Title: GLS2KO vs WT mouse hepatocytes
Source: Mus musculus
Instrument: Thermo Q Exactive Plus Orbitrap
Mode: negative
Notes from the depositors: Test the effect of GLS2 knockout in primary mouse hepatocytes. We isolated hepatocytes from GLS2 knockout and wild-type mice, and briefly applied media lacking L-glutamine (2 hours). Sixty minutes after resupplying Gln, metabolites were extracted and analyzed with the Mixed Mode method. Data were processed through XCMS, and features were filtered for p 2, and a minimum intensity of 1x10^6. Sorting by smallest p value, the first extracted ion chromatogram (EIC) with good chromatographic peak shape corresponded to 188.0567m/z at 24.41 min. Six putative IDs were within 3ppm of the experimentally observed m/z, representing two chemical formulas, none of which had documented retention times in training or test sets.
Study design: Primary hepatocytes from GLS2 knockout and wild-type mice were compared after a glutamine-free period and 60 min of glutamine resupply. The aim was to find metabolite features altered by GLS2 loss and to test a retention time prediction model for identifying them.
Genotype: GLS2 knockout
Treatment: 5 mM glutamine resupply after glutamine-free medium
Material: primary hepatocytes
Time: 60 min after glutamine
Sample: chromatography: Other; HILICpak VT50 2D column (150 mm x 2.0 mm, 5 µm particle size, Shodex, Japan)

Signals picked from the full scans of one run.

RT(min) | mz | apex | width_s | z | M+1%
4.16 | 91.0302 | 9.2e4 | 14 | - | -
4.16 | 145.0870 | 5.9e4 | 12 | - | -
4.16 | 157.0520 | 4.4e4 | 14 | - | -
4.19 | 105.0458 | 3.2e4 | 40 | - | -
4.20 | 144.0666 | 2.0e5 | 139 | - | -
4.20 | 134.0472 | 1.8e5 | 19 | - | -
4.20 | 224.9031 | 1.5e5 | 56 | - | -
4.20 | 113.0357 | 1.4e5 | 19 | - | -
4.20 | 133.0519 | 5.1e4 | 9 | - | -
4.20 | 234.8986 | 3.4e4 | 46 | - | -
4.23 | 143.0363 | 6.3e4 | 239 | - | -
4.26 | 113.1084 | 3.1e4 | 8 | - | -
4.27 | 127.0518 | 2.4e5 | 5 | - | -
4.29 | 126.9521 | 5.0e4 | 11 | - | -
4.29 | 126.9261 | 4.7e4 | 6 | - | -
4.29 | 126.8753 | 3.0e4 | 12 | - | -
4.30 | 157.0520 | 5.1e4 | 13 | - | -
4.33 | 126.8581 | 5.7e4 | 7 | - | -
4.38 | 129.9756 | 6.8e4 | 4 | - | -
4.38 | 126.9514 | 6.7e4 | 15 | - | -
4.39 | 126.9250 | 5.9e4 | 11 | - | -
4.39 | 131.0360 | 5.6e4 | 4 | - | -
4.41 | 134.0471 | 1.6e5 | 8 | - | -
4.41 | 127.6018 | 9.3e4 | 9 | - | -
4.41 | 347.9953 | 4.6e4 | 31 | - | -
4.42 | 145.0506 | 3.9e4 | 17 | - | -
4.42 | 87.0200 | 3.8e4 | 104 | - | -
4.45 | 126.7590 | 1.7e5 | 4 | - | -
4.45 | 126.7598 | 1.5e5 | 3 | - | -
4.45 | 189.9007 | 9.3e4 | 9 | - | -
4.45 | 126.2139 | 7.9e4 | 4 | - | -
4.45 | 126.8583 | 6.8e4 | 24 | - | -
4.45 | 183.9266 | 6.5e4 | 11 | - | -
4.45 | 299.9506 | 3.1e4 | 9 | - | -
4.46 | 307.0162 | 6.6e4 | 8 | - | -
4.46 | 254.8173 | 5.1e4 | 17 | - | -
4.46 | 157.0519 | 4.4e4 | 3 | - | -
4.46 | 296.8604 | 4.0e4 | 8 | - | -
4.46 | 99.0496 | 3.2e4 | 10 | - | -
4.48 | 126.8848 | 9.2e4 | 16 | - | -
4.48 | 355.9383 | 5.0e4 | 19 | - | -
4.48 | 259.0546 | 4.8e4 | 11 | - | -
4.48 | 126.8590 | 3.3e4 | 10 | - | -
4.48 | 361.7771 | 3.2e4 | 13 | - | -
4.49 | 126.2133 | 9.2e4 | 18 | - | -
4.49 | 127.6020 | 7.8e4 | 11 | - | -
4.49 | 126.9520 | 6.3e4 | 5 | - | -
4.49 | 159.9863 | 5.7e4 | 13 | - | -
4.51 | 126.5562 | 5.4e4 | 8 | - | -
4.51 | 370.9129 | 4.5e4 | 16 | - | -
4.52 | 126.9251 | 8.3e4 | 10 | - | -
4.52 | 127.2545 | 3.9e4 | 10 | - | -
4.55 | 126.9346 | 3.2e4 | 15 | - | -
4.57 | 215.8377 | 2.4e5 | 176 | - | -
4.57 | 126.7587 | 2.0e5 | 4 | - | -
4.57 | 217.8359 | 1.1e5 | 126 | - | -
4.57 | 90.0098 | 9.6e4 | 105 | - | -
4.57 | 126.8851 | 7.6e4 | 9 | - | -
4.57 | 131.0362 | 6.1e4 | 33 | - | -
4.57 | 107.0364 | 5.8e4 | 125 | - | -
4.57 | 121.0295 | 3.6e4 | 19 | - | -
4.57 | 144.0315 | 3.4e4 | 39 | - | -
4.57 | 171.0677 | 3.1e4 | 17 | - | -
4.58 | 126.9258 | 4.5e4 | 7 | - | -
4.60 | 68.0142 | 2.6e5 | 16 | - | -
4.60 | 126.9516 | 6.1e4 | 9 | - | -
4.61 | 126.9524 | 3.7e4 | 4 | - | -
4.61 | 112.0153 | 3.2e4 | 162 | - | -
4.62 | 82.0299 | 9.5e4 | 96 | - | -
4.65 | 144.0314 | 3.3e4 | 7 | - | -
4.67 | 157.0519 | 5.4e4 | 12 | - | -
4.67 | 133.0519 | 5.2e4 | 8 | - | -
4.68 | 105.0458 | 3.3e4 | 11 | - | -
4.70 | 137.0242 | 3.0e4 | 10 | - | -
4.71 | 113.1082 | 3.9e4 | 4 | - | -
4.71 | 277.2698 | 3.4e4 | 8 | - | -
4.71 | 99.0495 | 3.3e4 | 5 | - | -
4.71 | 85.0843 | 3.2e4 | 4 | - | -
4.73 | 112.8628 | 4.1e4 | 7 | - | -
4.73 | 276.3285 | 3.8e4 | 8 | - | -
4.73 | 84.9242 | 3.6e4 | 8 | - | -
4.73 | 98.8484 | 3.3e4 | 9 | - | -
4.73 | 91.9351 | 3.0e4 | 8 | - | -
4.74 | 157.0367 | 2.4e5 | 18 | - | -
4.76 | 126.7601 | 6.2e4 | 6 | - | -
4.76 | 157.0519 | 3.7e4 | 4 | - | -
4.78 | 126.7592 | 9.5e4 | 5 | - | -
4.78 | 87.0087 | 7.8e4 | 127 | - | -
4.78 | 158.0472 | 4.2e4 | 5 | - | -
4.78 | 225.0242 | 3.0e4 | 18 | - | -
4.81 | 103.0149 | 1.0e5 | 100 | - | -
4.81 | 99.0088 | 5.8e4 | 13 | - | -
4.81 | 398.8552 | 3.4e4 | 38 | - | -
4.83 | 109.0407 | 1.1e5 | 104 | - | -
4.83 | 127.6023 | 8.6e4 | 5 | - | -
4.83 | 126.2134 | 8.6e4 | 8 | - | -
4.83 | 133.0519 | 4.8e4 | 36 | - | -
4.83 | 117.0558 | 3.8e4 | 15 | - | -
4.86 | 126.8840 | 5.6e4 | 4 | - | -
4.87 | 126.8849 | 5.9e4 | 4 | - | -
4.87 | 126.9512 | 4.6e4 | 7 | - | -
4.87 | 330.8676 | 3.1e4 | 56 | - | -
4.87 | 144.0315 | 3.1e4 | 13 | - | -
4.89 | 171.0677 | 3.1e4 | 11 | - | -
4.90 | 126.8583 | 6.7e4 | 22 | - | -
4.90 | 126.9247 | 5.3e4 | 6 | - | -
4.90 | 157.0519 | 4.7e4 | 11 | - | -
4.92 | 126.8577 | 3.9e4 | 5 | - | -
4.93 | 137.0355 | 4.5e4 | 23 | - | -
4.96 | 126.5562 | 3.6e4 | 8 | - | -
4.98 | 127.6014 | 4.7e4 | 7 | - | -
4.98 | 157.0520 | 4.5e4 | 5 | - | -
4.99 | 93.0288 | 1.1e5 | 34 | - | -
4.99 | 126.8847 | 8.5e4 | 7 | - | -
4.99 | 158.0472 | 4.2e4 | 16 | - | -
4.99 | 131.0714 | 3.1e4 | 15 | - | -
5.01 | 144.0315 | 3.3e4 | 40 | - | -
5.02 | 126.9514 | 5.6e4 | 11 | - | -
5.03 | 126.9248 | 6.3e4 | 10 | - | -
5.03 | 114.0560 | 4.6e4 | 51 | - | -
5.05 | 126.8855 | 6.0e4 | 4 | - | -
5.06 | 126.9256 | 6.3e4 | 5 | - | -
5.06 | 234.8986 | 3.7e4 | 50 | - | -
5.08 | 157.0520 | 4.2e4 | 5 | - | -
5.09 | 276.3289 | 4.2e4 | 9 | - | -
5.09 | 99.0496 | 2.9e4 | 8 | - | -
5.09 | 112.8629 | 2.9e4 | 9 | - | -
5.11 | 100.9609 | 4.3e4 | 39 | - | -
5.11 | 426.6941 | 3.7e4 | 31 | - | -
5.12 | 87.0087 | 1.5e5 | 27 | - | -
5.12 | 242.1762 | 1.4e5 | 11 | 1 | 15
5.12 | 318.7376 | 1.3e5 | 31 | - | -
5.12 | 173.1012 | 9.9e4 | 57 | 1 | 4
5.13 | 98.8484 | 4.6e4 | 7 | - | -
5.13 | 127.2549 | 3.2e4 | 3 | - | -
5.15 | 126.9518 | 7.6e4 | 9 | - | -
5.15 | 129.0192 | 5.8e4 | 15 | - | -
5.16 | 72.9931 | 8.5e4 | 30 | - | -
5.16 | 126.5563 | 5.6e4 | 15 | - | -
5.16 | 191.0198 | 5.3e4 | 8 | - | -
5.16 | 115.0401 | 4.9e4 | 16 | - | -
5.16 | 127.2541 | 3.1e4 | 4 | - | -
5.16 | 74.9423 | 3.0e4 | 9 | - | -
5.22 | 249.0550 | 3.2e4 | 11 | - | -
5.25 | 126.9188 | 3.6e4 | 4 | - | -
5.26 | 101.0244 | 2.6e5 | 170 | - | -
5.26 | 126.2134 | 1.1e5 | 7 | - | -
5.26 | 127.6023 | 1.1e5 | 8 | - | -
5.26 | 198.0748 | 5.4e4 | 17 | - | -
5.26 | 139.0513 | 3.7e4 | 53 | - | -
5.26 | 105.0458 | 3.0e4 | 10 | - | -
5.28 | 126.8581 | 7.7e4 | 16 | - | -
5.28 | 126.8842 | 5.5e4 | 16 | - | -
5.28 | 473.8660 | 3.4e4 | 39 | - | -
5.29 | 229.1193 | 5.5e4 | 36 | - | -
5.29 | 112.0405 | 3.9e4 | 19 | - | -
5.29 | 181.0871 | 3.0e4 | 23 | - | -
5.32 | 222.8844 | 2.9e4 | 27 | - | -
5.34 | 126.9517 | 9.2e4 | 15 | - | -
5.35 | 125.0179 | 1.2e5 | 8 | - | -
5.35 | 126.2141 | 1.1e5 | 10 | - | -
5.35 | 356.8970 | 9.7e4 | 29 | - | -
5.35 | 323.9717 | 9.4e4 | 43 | - | -
5.35 | 190.8847 | 8.1e4 | 45 | - | -
5.35 | 184.8637 | 6.6e4 | 47 | - | -
5.35 | 220.8873 | 4.9e4 | 31 | - | -
5.35 | 242.9897 | 2.9e4 | 27 | - | -
5.37 | 116.9345 | 1.5e5 | 30 | - | -
5.37 | 127.6018 | 1.2e5 | 10 | - | -
5.37 | 126.8844 | 8.3e4 | 12 | - | -
5.37 | 126.8590 | 5.8e4 | 5 | - | -
5.37 | 158.0472 | 4.8e4 | 17 | - | -
5.37 | 166.0179 | 4.2e4 | 8 | - | -
5.37 | 126.9344 | 2.9e4 | 8 | - | -
5.38 | 126.9248 | 1.0e5 | 3 | - | -
5.38 | 107.0251 | 3.1e4 | 90 | - | -
5.39 | 127.0148 | 7.9e4 | 6 | - | -
5.39 | 126.8860 | 6.5e4 | 4 | - | -
5.42 | 119.0350 | 1.3e5 | 17 | - | -
5.42 | 126.9251 | 1.0e5 | 9 | - | -
5.42 | 126.9513 | 6.1e4 | 8 | - | -
5.42 | 451.9958 | 3.1e4 | 10 | - | -
5.44 | 242.0801 | 2.4e5 | 12 | 1 | 8
5.44 | 343.9771 | 2.0e5 | 26 | - | -
5.44 | 306.9686 | 1.7e5 | 11 | - | -
5.44 | 160.0615 | 1.7e5 | 26 | - | -
5.44 | 225.0617 | 1.2e5 | 10 | - | -
5.44 | 72.9931 | 1.2e5 | 14 | - | -
5.44 | 113.0357 | 1.2e5 | 39 | - | -
5.44 | 384.0084 | 1.1e5 | 12 | - | -
5.44 | 370.0890 | 1.0e5 | 11 | 1 | 10
5.44 | 113.0245 | 7.8e4 | 17 | - | -
5.44 | 161.0455 | 7.5e4 | 14 | - | -
5.44 | 345.9741 | 7.4e4 | 23 | - | -
5.44 | 126.9521 | 7.0e4 | 9 | - | -
5.44 | 126.8852 | 6.3e4 | 10 | - | -
5.44 | 71.0138 | 5.8e4 | 16 | - | -
5.44 | 228.0813 | 5.4e4 | 9 | - | -
5.44 | 300.9216 | 5.1e4 | 50 | - | -
5.44 | 143.0349 | 5.0e4 | 12 | - | -
